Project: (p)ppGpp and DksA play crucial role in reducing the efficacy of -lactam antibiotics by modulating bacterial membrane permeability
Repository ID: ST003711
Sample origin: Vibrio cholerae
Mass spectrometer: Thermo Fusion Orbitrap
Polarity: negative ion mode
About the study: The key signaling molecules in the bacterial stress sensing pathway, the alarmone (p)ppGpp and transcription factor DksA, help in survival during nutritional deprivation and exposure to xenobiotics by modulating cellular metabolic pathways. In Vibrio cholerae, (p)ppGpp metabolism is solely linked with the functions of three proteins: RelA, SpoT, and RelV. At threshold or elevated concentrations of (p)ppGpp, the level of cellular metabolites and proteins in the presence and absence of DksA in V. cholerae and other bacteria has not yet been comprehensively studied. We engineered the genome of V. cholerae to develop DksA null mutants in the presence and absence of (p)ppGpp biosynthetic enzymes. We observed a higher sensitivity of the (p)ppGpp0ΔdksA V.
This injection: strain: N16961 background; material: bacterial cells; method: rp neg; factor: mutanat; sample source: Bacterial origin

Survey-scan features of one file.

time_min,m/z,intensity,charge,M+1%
1.50,189.9315,1.4e4,-,-
1.50,203.1038,1.2e4,-,-
1.50,290.9403,1.1e4,-,-
1.50,290.9450,8.0e3,-,-
1.50,232.9884,6.9e3,-,-
1.50,281.9052,6.8e3,-,-
1.50,182.9193,6.5e3,-,-
1.50,325.9012,5.8e3,-,-
1.50,197.8522,5.3e3,-,-
1.50,194.8557,5.1e3,-,-
1.50,247.8925,4.7e3,-,-
1.50,212.8847,4.5e3,-,-
1.50,94.9249,3.5e3,-,-
1.53,226.9093,2.0e4,-,-
1.53,148.9187,1.7e4,-,-
1.53,222.8299,1.4e4,-,-
1.53,90.9925,1.2e4,-,-
1.53,306.9270,7.6e3,-,-
1.53,434.8595,7.4e3,-,-
1.53,186.8976,7.1e3,-,-
1.53,155.8655,6.0e3,-,-
1.53,218.8757,5.9e3,-,-
1.53,172.8301,3.8e3,-,-
1.53,189.8615,3.3e3,-,-
1.56,245.8949,3.1e4,-,-
1.56,207.9187,1.6e4,-,-
1.56,199.9414,1.3e4,-,-
1.56,260.9165,1.2e4,-,-
1.56,297.9794,1.0e4,-,-
1.56,184.9159,9.0e3,-,-
1.56,250.1329,6.6e3,-,-
1.56,224.9089,6.5e3,-,-
1.56,179.9811,5.4e3,-,-
1.56,379.9062,5.0e3,-,-
1.56,330.8993,4.8e3,-,-
1.56,244.0657,4.6e3,-,-
1.56,165.9291,4.4e3,-,-
1.56,276.9290,3.5e3,-,-
1.59,280.9893,3.0e4,-,-
1.59,284.0625,2.4e4,-,-
1.59,275.9975,2.2e4,-,-
1.59,213.0017,2.2e4,-,-
1.59,279.9080,1.5e4,-,-
1.59,241.8991,1.5e4,-,-
1.59,248.9785,1.3e4,-,-
1.59,287.9415,1.2e4,-,-
1.59,435.9585,1.1e4,-,-
1.59,292.9450,1.0e4,-,-
1.59,348.9768,9.0e3,-,-
1.59,405.0289,8.8e3,-,-
1.59,345.9316,8.4e3,-,-
1.59,374.9145,8.0e3,-,-
1.59,274.9723,7.4e3,-,-
1.59,261.9421,7.0e3,-,-
1.59,170.8332,6.6e3,-,-
1.59,457.9405,6.5e3,-,-
1.59,184.9547,5.9e3,-,-
1.59,194.9884,5.7e3,-,-
1.59,260.9834,5.1e3,-,-
1.59,245.1144,4.8e3,-,-
1.59,286.9084,4.5e3,-,-
1.59,213.8831,4.5e3,-,-
1.59,370.8863,4.5e3,-,-
1.59,152.9253,4.4e3,-,-
1.59,163.9134,4.4e3,-,-
1.59,447.8938,4.2e3,-,-
1.59,195.8552,3.7e3,-,-
1.62,357.9243,2.6e4,-,-
1.62,260.1617,2.5e4,1,16
1.62,149.0454,2.5e4,-,-
1.62,216.8804,2.4e4,-,-
1.62,319.9838,1.5e4,-,-
1.62,119.0348,1.2e4,-,-
1.62,312.9268,1.1e4,-,-
1.62,259.0406,9.2e3,-,-
1.62,277.1519,8.6e3,-,-
1.62,285.9424,8.1e3,-,-
1.62,270.9605,5.8e3,-,-
1.62,369.8441,4.1e3,-,-
1.62,347.9287,3.7e3,-,-
1.62,237.8977,3.5e3,-,-
1.65,91.0140,1.3e4,-,-
1.65,173.9261,1.3e4,-,-
1.65,169.0118,1.1e4,-,-
1.65,160.8926,5.9e3,-,-
1.65,244.8846,5.1e3,-,-
1.65,203.0561,5.1e3,-,-
1.65,163.9287,5.0e3,-,-
1.65,381.9085,4.1e3,-,-
1.65,74.0246,3.2e3,-,-
1.68,209.8338,2.4e4,-,-
1.68,256.8933,1.3e4,-,-
1.68,129.9362,1.2e4,-,-
1.68,261.8511,1.1e4,-,-
1.68,292.9090,9.9e3,-,-
1.68,269.8452,7.7e3,-,-
1.68,186.9295,4.5e3,-,-
1.68,188.8614,4.0e3,-,-
1.68,223.9016,3.8e3,-,-
1.68,104.9283,3.2e3,-,-
1.68,162.9334,2.9e3,-,-
1.70,267.8481,2.9e4,-,-
1.70,163.9413,2.2e4,-,-
1.70,144.9233,1.8e4,-,-
1.70,150.9827,1.4e4,-,-
1.70,273.1207,1.3e4,-,-
1.70,309.8565,1.0e4,-,-
1.70,148.9389,7.2e3,-,-
1.70,295.9048,6.2e3,-,-
1.70,223.9629,5.9e3,-,-
1.70,213.8732,5.5e3,-,-
1.70,488.8288,4.9e3,-,-
1.70,396.8911,4.5e3,-,-
1.70,403.8786,4.2e3,-,-
1.70,178.9489,4.2e3,-,-
1.70,324.8463,4.2e3,-,-
1.70,304.8696,3.8e3,-,-
1.70,181.9376,3.3e3,-,-
1.70,90.9525,3.2e3,-,-
1.73,173.0090,3.2e4,-,-
1.73,229.8743,3.1e4,-,-
1.73,257.9138,2.9e4,-,-
1.73,136.0281,2.3e4,-,-
1.73,220.0089,1.8e4,-,-
1.73,279.9539,1.8e4,-,-
1.73,347.9412,1.8e4,-,-
1.73,91.0143,1.5e4,-,-
1.73,260.9775,1.3e4,-,-
1.73,90.9933,1.3e4,-,-
1.73,192.9898,1.2e4,-,-
1.73,236.9266,1.1e4,-,-
1.73,372.0703,1.0e4,-,-
1.73,325.9595,1.0e4,-,-
1.73,272.9579,8.2e3,-,-
1.73,147.9628,5.6e3,-,-
1.73,492.8058,5.4e3,-,-
1.73,85.0293,5.3e3,-,-
1.73,304.9440,4.7e3,-,-
1.73,223.9022,4.4e3,-,-
1.76,196.0227,2.4e4,-,-
1.76,335.8911,1.9e4,-,-
1.76,181.0367,1.5e4,-,-
1.76,287.9965,1.3e4,-,-
1.76,92.0252,1.2e4,-,-
1.76,219.8627,9.2e3,-,-
1.76,277.9676,7.2e3,-,-
1.76,213.0130,7.0e3,-,-
1.76,289.8857,6.7e3,-,-
1.76,302.9437,6.3e3,-,-
1.76,186.9340,4.5e3,-,-
1.76,269.9066,4.5e3,-,-
1.76,437.8313,3.0e3,-,-
1.79,243.0988,3.4e4,1,13
1.79,275.8799,2.6e4,-,-
1.79,242.8876,1.1e4,-,-
1.79,231.8714,1.0e4,-,-
1.79,277.8769,9.7e3,-,-
1.79,323.9004,8.8e3,-,-
1.79,217.8502,5.5e3,-,-
1.79,421.8836,5.2e3,-,-
1.79,178.0734,5.2e3,-,-
1.79,185.9940,4.6e3,-,-
1.79,288.8771,4.1e3,-,-
1.79,366.8700,4.0e3,-,-
1.79,366.0710,3.9e3,-,-
1.79,161.8939,3.9e3,-,-
1.79,177.8447,3.6e3,-,-
1.79,144.0301,3.4e3,-,-
1.79,127.0029,3.0e3,-,-
1.82,117.0191,2.9e4,-,-
1.82,288.1204,1.5e4,-,-
1.82,162.8933,7.6e3,-,-
1.82,320.9039,7.0e3,-,-
1.82,240.9027,6.8e3,-,-
1.82,377.8441,6.4e3,-,-
1.82,511.7924,4.5e3,-,-
1.82,292.8702,4.2e3,-,-
1.82,263.8557,3.0e3,-,-
1.85,420.8414,1.2e4,-,-
1.85,246.8645,6.6e3,-,-
1.85,392.8685,4.7e3,-,-
1.85,231.9436,4.3e3,-,-
1.85,291.8836,4.0e3,-,-
1.85,309.8795,3.3e3,-,-
1.88,172.9622,2.8e4,-,-
1.88,205.9359,1.9e4,-,-
1.88,327.9138,1.5e4,-,-
1.88,285.8742,1.3e4,-,-
1.88,301.9373,1.2e4,-,-
1.88,174.9591,8.6e3,-,-
1.88,260.9341,6.9e3,-,-
1.88,375.8437,6.7e3,-,-
1.88,298.9102,6.0e3,-,-
1.88,91.2349,6.0e3,-,-
1.88,322.9219,5.9e3,-,-
1.88,254.9215,5.9e3,-,-
1.88,231.0987,5.7e3,-,-
1.88,117.9357,4.6e3,-,-
1.88,350.8584,4.4e3,-,-
1.88,218.8759,4.0e3,-,-
1.88,208.9368,3.8e3,-,-
1.91,277.8424,3.4e4,-,-
1.91,275.8453,3.1e4,-,-
1.91,277.9369,2.2e4,-,-
1.91,250.9787,2.0e4,-,-
1.91,252.9968,1.9e4,-,-
1.91,161.0091,1.8e4,-,-
1.91,335.8566,1.7e4,-,-
1.91,296.9148,1.7e4,-,-
1.91,231.0147,1.6e4,-,-
1.91,307.8562,1.6e4,-,-
1.91,272.9608,1.3e4,-,-
1.91,337.8537,1.3e4,-,-
1.91,248.9834,1.3e4,-,-
1.91,133.0505,1.2e4,-,-
1.91,214.9286,1.1e4,-,-
1.91,279.8394,1.0e4,-,-
1.91,244.9617,9.5e3,-,-
1.91,355.9142,9.0e3,-,-
1.91,276.9784,8.5e3,-,-
1.91,287.8713,8.2e3,-,-
1.91,90.9953,8.2e3,-,-
1.91,367.9066,7.8e3,-,-
1.91,395.9011,7.1e3,-,-
1.91,267.8955,6.7e3,-,-
1.91,345.8854,5.9e3,-,-
1.91,262.9346,5.5e3,-,-
1.91,297.9007,5.5e3,-,-
1.91,270.9655,4.9e3,-,-
1.91,261.8134,4.5e3,-,-
1.91,267.9085,4.2e3,-,-
1.91,162.9824,4.1e3,-,-
1.91,282.9161,4.0e3,-,-
1.91,152.9254,3.3e3,-,-
1.91,155.0349,3.0e3,-,-
1.94,159.0298,8.3e3,-,-
1.94,326.9608,7.9e3,-,-
1.94,204.9731,6.8e3,-,-
1.94,312.9491,4.3e3,-,-
1.94,106.9435,3.8e3,-,-
1.94,165.8944,3.1e3,-,-
1.97,179.9362,2.4e4,-,-
1.97,175.9686,7.2e3,-,-
1.97,228.9047,5.8e3,-,-
1.97,378.9185,4.6e3,-,-
1.97,191.9305,4.3e3,-,-
1.97,411.8812,3.8e3,-,-
1.97,163.9134,3.8e3,-,-
1.97,88.0120,3.8e3,-,-
1.97,445.8836,3.5e3,-,-
1.97,164.8954,3.4e3,-,-
1.97,160.8437,3.3e3,-,-
1.97,554.8333,3.3e3,-,-
1.97,140.0351,3.0e3,-,-
1.97,158.0458,2.9e3,-,-
1.97,266.8509,2.9e3,-,-
2.00,242.9437,2.2e4,-,-
2.00,371.9012,2.2e4,-,-
2.00,197.8898,1.4e4,-,-
2.00,137.0355,1.3e4,-,-
2.00,163.8973,1.1e4,-,-
2.00,209.9491,1.1e4,-,-
2.00,394.8910,5.6e3,-,-
2.00,342.8250,5.0e3,-,-
2.00,333.9383,4.8e3,-,-
2.00,357.8728,4.2e3,-,-
2.00,294.9535,3.3e3,-,-
2.00,278.8534,3.1e3,-,-
2.03,353.8962,1.4e4,-,-
2.03,331.0645,1.2e4,-,-
2.03,136.8630,1.1e4,-,-
2.03,101.9408,7.7e3,-,-
2.03,237.9078,7.0e3,-,-
2.03,159.8785,6.0e3,-,-
2.03,265.9509,5.9e3,-,-
2.03,174.8870,5.1e3,-,-
2.03,324.9427,4.2e3,-,-
2.03,282.8800,4.1e3,-,-
2.03,370.8863,3.9e3,-,-
2.03,155.0712,3.5e3,-,-
2.03,363.8756,3.4e3,-,-
2.06,352.8538,2.5e4,-,-
2.06,215.1038,1.4e4,-,-
2.06,356.8308,1.0e4,-,-
2.06,316.9481,9.5e3,-,-
2.06,119.9074,9.1e3,-,-
2.06,189.8706,8.7e3,-,-
2.06,328.9039,8.1e3,-,-
2.06,238.9317,7.6e3,-,-
2.06,443.8656,6.8e3,-,-
2.06,390.9400,6.7e3,-,-
2.06,439.8887,6.7e3,-,-
2.06,335.9871,6.1e3,-,-
2.06,148.9496,5.1e3,-,-
2.06,324.8810,5.1e3,-,-
2.06,228.0068,5.1e3,-,-
2.06,203.8444,4.8e3,-,-
2.06,196.9218,4.3e3,-,-
2.06,384.9356,4.3e3,-,-
2.06,146.9340,4.3e3,-,-
2.06,199.8868,4.0e3,-,-
2.06,369.8440,4.0e3,-,-
2.09,267.9994,2.0e4,-,-
2.09,314.0049,1.6e4,-,-
2.09,375.8781,1.1e4,-,-
2.09,398.0485,1.0e4,-,-
2.09,330.9951,8.5e3,-,-
2.09,196.9439,6.7e3,-,-
2.09,275.0887,6.4e3,-,-
2.09,118.9325,5.5e3,-,-
2.09,365.8491,3.1e3,-,-
2.12,275.9188,1.1e4,-,-
2.12,160.8926,3.9e3,-,-
2.12,168.8870,3.0e3,-,-
2.15,282.8412,1.6e4,-,-
2.15,325.9351,9.3e3,-,-
2.15,373.2094,6.5e3,-,-
2.15,217.9519,5.9e3,-,-
2.15,195.8131,2.8e3,-,-
2.18,329.9294,3.2e4,-,-
2.18,257.9475,3.1e4,-,-
2.18,300.9920,2.7e4,-,-
2.18,204.9934,2.6e4,-,-
2.18,206.9153,2.4e4,-,-
2.18,355.9450,2.1e4,-,-
2.18,218.9446,2.0e4,-,-
2.18,236.9687,1.8e4,-,-
2.18,147.0298,1.5e4,-,-
2.18,245.8784,1.5e4,-,-
2.18,301.8955,1.4e4,-,-
2.18,199.9418,1.3e4,-,-
2.18,284.9318,1.3e4,-,-
2.18,423.9326,1.2e4,-,-
2.18,268.9593,1.2e4,-,-
2.18,233.9344,1.1e4,-,-
2.18,345.9162,1.1e4,-,-
2.18,220.9401,1.1e4,-,-
2.18,268.9033,1.0e4,-,-
2.18,265.9189,1.0e4,-,-
2.18,253.9102,9.2e3,-,-
2.18,397.9169,9.2e3,-,-
2.18,346.9195,7.5e3,-,-
2.18,217.9619,6.8e3,-,-
2.18,246.9773,6.4e3,-,-
2.18,336.8909,3.4e3,-,-
2.21,251.9131,2.9e4,-,-
2.21,232.9884,2.8e4,-,-
2.21,278.9321,2.7e4,-,-
2.21,204.0336,2.4e4,-,-
2.21,176.9749,2.1e4,-,-
2.21,223.9789,1.9e4,-,-
2.21,117.0041,1.7e4,-,-
2.21,184.9942,1.4e4,-,-
2.21,282.9709,1.4e4,-,-
2.21,294.9750,1.4e4,-,-
2.21,236.9782,1.2e4,-,-
2.21,196.9599,1.2e4,-,-
2.21,378.8694,1.1e4,-,-
2.21,259.9465,1.1e4,-,-
2.21,214.0219,1.0e4,-,-
2.21,298.9306,9.5e3,-,-
2.21,139.0011,8.7e3,-,-
2.21,379.9118,7.2e3,-,-
2.21,172.9542,7.1e3,-,-
2.21,226.8241,4.4e3,-,-
2.21,320.0850,4.3e3,-,-
2.21,262.9419,3.7e3,-,-
2.24,274.9764,2.0e4,-,-
2.24,554.1233,2.0e4,1,21
2.24,224.8270,1.4e4,-,-
2.24,144.0301,1.2e4,-,-
2.24,284.8383,1.0e4,-,-
2.24,298.0701,9.7e3,-,-
2.24,291.9666,8.0e3,-,-
2.24,126.0559,4.1e3,-,-
2.24,156.8948,3.5e3,-,-
2.26,216.8771,1.7e4,-,-
2.26,262.0934,1.5e4,-,-
2.26,226.0156,6.1e3,-,-
2.26,389.0791,4.7e3,-,-
2.26,90.9528,2.8e3,-,-
2.26,155.0349,2.8e3,-,-
2.26,501.9120,2.7e3,-,-
2.26,124.8944,2.6e3,-,-
2.29,208.9346,8.9e3,-,-
2.29,208.9317,7.1e3,-,-
2.29,219.9313,6.2e3,-,-
2.29,194.8557,5.5e3,-,-
2.29,173.0067,5.1e3,-,-
2.29,158.8466,3.9e3,-,-
2.32,128.9594,2.2e4,-,-
2.32,187.8736,1.2e4,-,-
2.32,201.9061,9.6e3,-,-
2.32,492.8058,5.3e3,-,-
2.32,135.0309,5.0e3,-,-
2.32,340.9932,3.6e3,-,-
2.32,223.9015,3.6e3,-,-
2.35,125.8730,2.2e4,-,-
2.35,275.8799,2.0e4,-,-
2.35,218.0670,1.4e4,-,-
